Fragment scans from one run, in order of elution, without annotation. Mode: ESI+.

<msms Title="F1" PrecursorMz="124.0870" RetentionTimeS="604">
<MZ>115.960 124.086</MZ>
<i>5 100</i>
</msms>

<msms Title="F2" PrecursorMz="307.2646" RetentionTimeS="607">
<MZ>91.052 109.101 112.120 137.096 149.097 151.144 153.088 223.174 225.182 274.198 289.269 293.909 305.224 305.246</MZ>
<i>55 57 64 45 100 81 43 45 51 66 77 51 45 51</i>
</msms>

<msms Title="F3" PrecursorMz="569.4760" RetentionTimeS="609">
<MZ>111.113 125.097 217.197 221.227 235.208 236.209 253.212 271.227 281.252 282.250 299.259 424.376 501.779 566.365</MZ>
<i>13 13 26 15 75 35 57 100 38 13 49 14 17 16</i>
</msms>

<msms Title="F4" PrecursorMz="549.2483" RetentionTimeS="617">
<MZ>331.218 404.221 420.227 421.240 433.203 461.199 462.202 476.220 478.243 503.243 504.240 521.258 522.261 549.250</MZ>
<i>3 3 3 4 3 12 4 13 3 8 5 11 4 100</i>
</msms>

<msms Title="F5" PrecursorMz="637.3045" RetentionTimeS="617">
<MZ>337.025 337.237 393.084 525.170 581.243 582.245 635.411 635.486 637.305</MZ>
<i>16 4 11 5 41 9 5 90 100</i>
</msms>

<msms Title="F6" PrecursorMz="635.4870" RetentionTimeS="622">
<MZ>147.118 152.106 313.205 337.018 337.236 373.199 393.091 399.274 525.177 581.251 632.461 633.407 633.446 635.480</MZ>
<i>5 3 3 6 14 3 7 3 10 7 6 3 7 100</i>
</msms>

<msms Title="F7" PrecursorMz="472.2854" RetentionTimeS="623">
<MZ>85.028 85.106 141.951 187.041 271.080 299.269 347.691 419.240 452.483 469.268 469.327 470.275 470.335 472.287</MZ>
<i>7 9 6 33 7 6 6 6 9 8 18 6 7 100</i>
</msms>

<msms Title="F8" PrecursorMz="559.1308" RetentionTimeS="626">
<MZ>81.068 203.178 223.049 245.153 301.060 359.247 378.286 378.795 411.353 412.374 413.364 557.248 557.398 559.133</MZ>
<i>5 5 4 4 6 4 14 6 5 6 5 8 6 100</i>
</msms>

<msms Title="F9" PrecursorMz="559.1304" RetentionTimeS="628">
<MZ>112.029 145.048 162.137 194.165 206.194 299.062 341.233 357.068 378.278 394.353 412.369 557.250 557.414 559.131</MZ>
<i>4 7 3 3 4 5 3 6 4 6 7 3 4 100</i>
</msms>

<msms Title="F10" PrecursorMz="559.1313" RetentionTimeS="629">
<MZ>203.182 218.200 301.061 371.686 373.104 378.295 411.363 412.368 413.373 439.312 520.859 557.249 557.386 559.130</MZ>
<i>4 5 4 4 5 7 6 12 4 4 4 15 4 100</i>
</msms>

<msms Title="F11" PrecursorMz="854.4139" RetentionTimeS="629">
<MZ>501.358 547.368 561.375 562.384 607.445 608.440 622.425 624.394 666.384 668.380 792.419 793.417 810.434 854.410</MZ>
<i>18 7 9 7 9 7 12 22 9 14 20 10 13 100</i>
</msms>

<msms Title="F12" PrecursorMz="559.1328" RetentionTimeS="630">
<MZ>145.051 190.167 245.156 261.893 348.275 370.862 373.077 407.110 412.364 444.232 528.703 557.257 557.378 559.131</MZ>
<i>7 6 6 6 7 5 9 5 11 7 5 7 7 100</i>
</msms>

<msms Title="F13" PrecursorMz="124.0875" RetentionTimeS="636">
<MZ>123.090 124.040 124.088</MZ>
<i>32 42 100</i>
</msms>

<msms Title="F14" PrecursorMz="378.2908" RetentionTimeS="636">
<MZ>81.069 95.085 109.103 131.002 167.024 195.122 204.028 223.052 267.266 281.093 323.215 359.251 360.244 378.288</MZ>
<i>15 10 9 11 9 8 8 36 11 10 8 24 9 100</i>
</msms>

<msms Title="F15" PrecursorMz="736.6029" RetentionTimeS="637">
<MZ>245.158 341.239 378.290 378.791 381.297 382.301 557.444 557.948 558.447</MZ>
<i>7 6 47 18 100 13 24 26 9</i>
</msms>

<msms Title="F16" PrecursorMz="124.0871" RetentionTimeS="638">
<MZ>116.974 124.087</MZ>
<i>4 100</i>
</msms>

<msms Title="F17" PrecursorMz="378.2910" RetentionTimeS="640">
<MZ>85.103 125.057 131.000 161.013 170.919 175.150 242.914 256.151 267.269 317.192 341.241 341.312 359.253 378.289</MZ>
<i>13 8 9 8 10 8 8 9 9 9 18 13 29 100</i>
</msms>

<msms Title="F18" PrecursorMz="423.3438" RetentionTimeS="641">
<MZ>90.976 138.061 151.150 165.071 178.036 183.042 198.068 203.135 244.049 267.267 421.164 421.227 421.313 423.347</MZ>
<i>7 6 7 6 6 11 8 7 6 7 7 11 10 100</i>
</msms>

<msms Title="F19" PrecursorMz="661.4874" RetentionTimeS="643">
<MZ>195.138 278.935 292.907 299.261 302.011 337.239 366.292 415.275 495.290 506.503 521.907 524.506 643.042 661.491</MZ>
<i>4 4 4 4 4 6 4 4 7 4 4 6 4 100</i>
</msms>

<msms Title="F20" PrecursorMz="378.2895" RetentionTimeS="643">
<MZ>97.101 112.026 116.075 121.033 123.115 165.096 223.043 245.906 271.200 319.115 341.241 343.309 357.191 376.318</MZ>
<i>49 53 46 58 100 54 70 67 47 49 98 44 67 44</i>
</msms>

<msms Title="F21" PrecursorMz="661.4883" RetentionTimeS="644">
<MZ>165.097 211.097 218.140 321.655 337.234 342.242 439.204 524.500 551.338 642.190 654.963 658.535 659.477 661.489</MZ>
<i>5 9 5 5 7 5 6 16 6 5 7 6 7 100</i>
</msms>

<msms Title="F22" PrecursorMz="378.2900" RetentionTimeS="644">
<MZ>111.093 123.040 149.130 170.030 237.116 260.054 264.153 267.276 323.229 341.245 342.238 356.279 356.910 378.291</MZ>
<i>16 17 20 13 13 18 18 15 27 19 19 16 15 100</i>
</msms>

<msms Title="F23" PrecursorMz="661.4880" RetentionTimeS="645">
<MZ>156.838 211.091 228.985 294.288 327.077 337.238 347.262 365.231 439.204 495.265 524.502 551.336 607.401 661.491</MZ>
<i>15 7 6 7 6 29 11 6 6 8 15 9 10 100</i>
</msms>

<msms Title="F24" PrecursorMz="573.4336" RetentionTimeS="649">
<MZ>87.044 135.121 144.104 168.066 182.083 215.173 216.103 218.186 219.128 299.256 392.223 559.519 571.420 573.433</MZ>
<i>5 6 5 16 6 5 5 5 5 9 7 5 13 100</i>
</msms>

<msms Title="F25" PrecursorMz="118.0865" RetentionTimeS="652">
<MZ>116.973 117.099 117.948 118.067 118.087</MZ>
<i>23 8 19 14 100</i>
</msms>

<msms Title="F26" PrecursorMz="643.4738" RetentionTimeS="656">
<MZ>167.149 204.998 250.180 264.273 507.323 623.542 636.624 640.470 641.364 641.425 641.457 641.522 641.862 643.478</MZ>
<i>3 4 4 4 4 4 3 3 5 3 3 4 3 100</i>
</msms>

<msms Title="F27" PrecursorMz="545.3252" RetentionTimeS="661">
<MZ>114.067 116.073 144.061 165.090 202.029 237.120 258.174 332.011 417.361 503.144 526.411 543.385 543.433 545.323</MZ>
<i>5 8 4 13 3 4 3 4 3 3 3 11 5 100</i>
</msms>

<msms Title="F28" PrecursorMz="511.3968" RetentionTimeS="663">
<MZ>142.943 147.085 307.281 325.242 383.373 411.356 456.724 508.382 508.539 509.324 509.369 509.429 509.546 511.401</MZ>
<i>4 7 4 4 4 9 4 3 7 16 5 4 7 100</i>
</msms>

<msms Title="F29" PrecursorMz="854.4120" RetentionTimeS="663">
<MZ>283.021 501.369 547.379 561.395 598.331 622.410 624.382 668.368 792.414 793.406 808.002 810.419 852.389 854.408</MZ>
<i>11 15 9 14 9 19 18 11 12 17 12 19 12 100</i>
</msms>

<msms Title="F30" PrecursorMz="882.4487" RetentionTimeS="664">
<MZ>501.368 503.338 559.370 561.339 575.406 577.385 620.387 638.414 682.393 838.449 839.445 864.431 880.486 882.445</MZ>
<i>5 5 8 5 5 8 7 7 11 7 5 10 5 100</i>
</msms>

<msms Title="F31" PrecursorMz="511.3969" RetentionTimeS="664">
<MZ>136.995 142.029 142.919 142.939 213.012 255.940 370.365 411.364 412.360 457.778 467.893 508.325 508.583 511.394</MZ>
<i>5 12 5 12 6 6 5 14 6 6 5 6 6 100</i>
</msms>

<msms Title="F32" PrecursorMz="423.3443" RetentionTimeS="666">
<MZ>84.044 99.118 113.090 155.007 217.196 255.052 265.191 282.283 334.198 361.109 390.216 409.420 421.241 423.344</MZ>
<i>4 4 4 12 6 4 4 5 6 5 4 5 7 100</i>
</msms>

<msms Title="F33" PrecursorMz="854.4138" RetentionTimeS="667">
<MZ>283.020 501.371 563.388 564.370 622.416 624.389 640.424 792.397 794.420 808.008 810.423 851.596 852.377 854.414</MZ>
<i>11 10 14 11 9 9 8 19 8 12 16 13 11 100</i>
</msms>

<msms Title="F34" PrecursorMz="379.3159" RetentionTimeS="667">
<MZ>139.984 176.971 199.144 218.065 218.148 228.013 240.182 267.965 273.256 278.022 329.687 337.699 340.186 377.311</MZ>
<i>54 61 100 73 61 66 59 59 63 63 90 63 81 73</i>
</msms>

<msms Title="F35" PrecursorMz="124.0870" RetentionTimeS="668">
<MZ>123.092 123.948 124.040 124.087</MZ>
<i>14 2 33 100</i>
</msms>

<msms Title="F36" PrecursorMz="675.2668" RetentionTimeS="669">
<MZ>216.064 252.291 407.160 424.328 520.519 531.440 532.442 536.513 537.511 538.521 658.120 672.445 673.515 675.264</MZ>
<i>12 11 16 10 10 12 10 11 12 100 8 12 25 61</i>
</msms>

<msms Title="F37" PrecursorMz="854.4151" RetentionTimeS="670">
<MZ>283.026 501.365 502.369 561.386 562.385 622.406 624.370 666.398 668.387 792.402 793.411 808.006 811.442 854.412</MZ>
<i>8 11 8 9 8 12 5 5 6 16 7 9 10 100</i>
</msms>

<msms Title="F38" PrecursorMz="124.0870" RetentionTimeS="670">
<MZ>96.080 124.087</MZ>
<i>3 100</i>
</msms>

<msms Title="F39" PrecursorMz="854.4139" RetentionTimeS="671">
<MZ>501.354 561.398 562.386 622.409 624.382 625.389 668.376 792.427 793.431 807.997 810.416 851.590 852.375 854.416</MZ>
<i>6 9 12 11 12 7 8 12 9 8 10 6 6 100</i>
</msms>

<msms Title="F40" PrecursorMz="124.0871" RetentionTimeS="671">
<MZ>107.048 124.087</MZ>
<i>4 100</i>
</msms>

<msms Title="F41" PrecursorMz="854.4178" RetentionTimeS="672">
<MZ>501.370 561.386 562.385 606.380 622.418 624.392 792.424 793.421 808.002 810.421 811.427 836.399 851.620 854.410</MZ>
<i>8 8 14 5 14 11 11 6 10 13 5 10 5 100</i>
</msms>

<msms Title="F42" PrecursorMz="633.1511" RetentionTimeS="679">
<MZ>163.149 184.062 216.115 286.008 301.063 373.093 374.094 494.425 494.488 495.499 629.468 630.403 631.454 633.147</MZ>
<i>7 5 6 5 5 9 5 5 11 11 7 5 11 100</i>
</msms>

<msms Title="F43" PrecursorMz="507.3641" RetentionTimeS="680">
<MZ>133.091 137.060 196.106 200.025 207.159 210.107 211.077 279.124 313.278 445.363 445.396 503.156 505.342 507.362</MZ>
<i>6 4 4 4 4 5 4 3 5 3 7 4 7 100</i>
</msms>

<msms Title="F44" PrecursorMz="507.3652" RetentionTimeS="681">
<MZ>195.096 222.059 242.167 254.151 319.226 337.270 339.239 348.005 441.399 445.408 500.350 505.360 505.405 507.366</MZ>
<i>14 5 5 4 5 4 5 5 5 20 4 9 5 100</i>
</msms>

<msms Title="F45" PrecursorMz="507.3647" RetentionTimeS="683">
<MZ>142.014 177.112 195.001 195.095 196.058 275.209 321.148 367.323 445.413 446.411 499.342 505.403 505.438 507.368</MZ>
<i>3 3 3 5 3 3 3 4 6 4 3 3 5 100</i>
</msms>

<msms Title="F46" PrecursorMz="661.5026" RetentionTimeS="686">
<MZ>184.085 261.021 380.185 383.156 495.268 496.270 520.505 522.492 551.333 552.335 658.483 659.495 659.543 661.502</MZ>
<i>2 3 2 2 6 3 3 2 2 2 3 2 4 100</i>
</msms>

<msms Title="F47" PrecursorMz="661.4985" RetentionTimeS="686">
<MZ>101.950 135.117 245.190 271.107 299.258 340.235 439.206 523.361 608.379 623.664 658.404 658.440 659.452 661.500</MZ>
<i>1 1 1 1 1 1 2 1 1 1 2 1 2 100</i>
</msms>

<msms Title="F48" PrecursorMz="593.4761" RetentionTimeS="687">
<MZ>167.060 175.093 308.128 321.239 322.243 388.281 457.846 548.396 581.365 590.448 591.371 591.435 591.567 593.470</MZ>
<i>8 10 11 32 9 9 10 13 9 13 9 8 13 100</i>
</msms>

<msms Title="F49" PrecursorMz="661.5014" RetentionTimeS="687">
<MZ>85.103 162.070 176.069 262.258 299.262 331.229 337.883 365.345 403.209 441.361 495.270 551.331 659.472 661.498</MZ>
<i>1 2 2 1 1 2 2 2 1 1 2 4 3 100</i>
</msms>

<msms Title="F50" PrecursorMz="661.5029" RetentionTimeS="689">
<MZ>149.131 160.078 237.174 299.262 364.148 385.243 388.851 496.258 519.430 601.389 607.400 609.406 659.459 661.500</MZ>
<i>4 4 3 3 3 4 4 5 8 3 7 3 7 100</i>
</msms>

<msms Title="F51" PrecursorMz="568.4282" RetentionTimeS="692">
<MZ>107.086 145.102 172.111 185.137 186.143 191.142 195.116 197.139 199.151 201.167 232.200 476.370 477.374 568.426</MZ>
<i>12 13 9 12 8 10 12 12 8 10 9 12 14 100</i>
</msms>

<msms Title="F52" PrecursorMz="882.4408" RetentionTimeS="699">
<MZ>184.071 495.297 554.510 575.401 577.386 579.413 620.404 636.425 637.414 638.408 682.410 698.429 762.421 882.436</MZ>
<i>8 19 11 8 12 16 14 10 9 15 8 8 9 100</i>
</msms>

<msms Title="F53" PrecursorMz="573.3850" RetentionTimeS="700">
<MZ>97.098 101.071 133.101 210.950 273.220 354.244 358.278 447.215 449.369 499.289 539.439 557.717 570.439 571.338</MZ>
<i>6 100 6 9 6 9 6 6 6 6 6 6 8 11</i>
</msms>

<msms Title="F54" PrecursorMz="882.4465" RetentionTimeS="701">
<MZ>264.267 314.208 471.850 559.385 560.375 575.409 622.363 638.448 639.397 683.412 750.420 820.424 864.422 882.455</MZ>
<i>11 9 9 13 11 20 11 10 17 9 9 15 15 100</i>
</msms>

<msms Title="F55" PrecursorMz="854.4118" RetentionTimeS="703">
<MZ>125.001 184.073 501.359 561.389 562.391 622.423 624.389 654.363 666.438 792.405 850.607 852.382 852.542 854.413</MZ>
<i>12 14 15 18 13 15 17 14 11 23 13 10 13 100</i>
</msms>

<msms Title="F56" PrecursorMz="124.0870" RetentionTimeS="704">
<MZ>123.092 124.039 124.087</MZ>
<i>12 13 100</i>
</msms>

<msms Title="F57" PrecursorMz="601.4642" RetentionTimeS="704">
<MZ>160.944 183.176 243.197 257.212 367.228 559.049 586.497 598.445 598.551 599.413 599.452 599.523 599.590 601.463</MZ>
<i>4 6 4 5 4 4 4 6 5 5 7 6 4 100</i>
</msms>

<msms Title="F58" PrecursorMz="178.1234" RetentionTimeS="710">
<MZ>136.924 178.122</MZ>
<i>17 100</i>
</msms>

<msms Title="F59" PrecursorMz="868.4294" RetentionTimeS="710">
<MZ>501.372 561.391 562.390 563.386 622.411 623.406 624.392 668.383 806.422 807.427 808.427 824.448 850.408 868.430</MZ>
<i>7 11 9 7 8 3 10 4 14 4 4 6 4 100</i>
</msms>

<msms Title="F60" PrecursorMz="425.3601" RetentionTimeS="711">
<MZ>103.050 137.061 162.996 179.181 184.891 211.152 225.172 273.096 280.113 292.700 330.042 361.154 423.317 425.362</MZ>
<i>4 3 5 4 5 7 4 4 5 4 4 4 4 100</i>
</msms>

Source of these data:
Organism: Mus musculus
Instrument: maXis
This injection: time: 6 months; strain: C57Bl/6; method: reverse phase C18, ESI positive, maXis Impact HD; health: NASH, HCC; extract: ethanol-water (9:1); treatment: normal chow diet; material: feces; antibiotics: none
Title: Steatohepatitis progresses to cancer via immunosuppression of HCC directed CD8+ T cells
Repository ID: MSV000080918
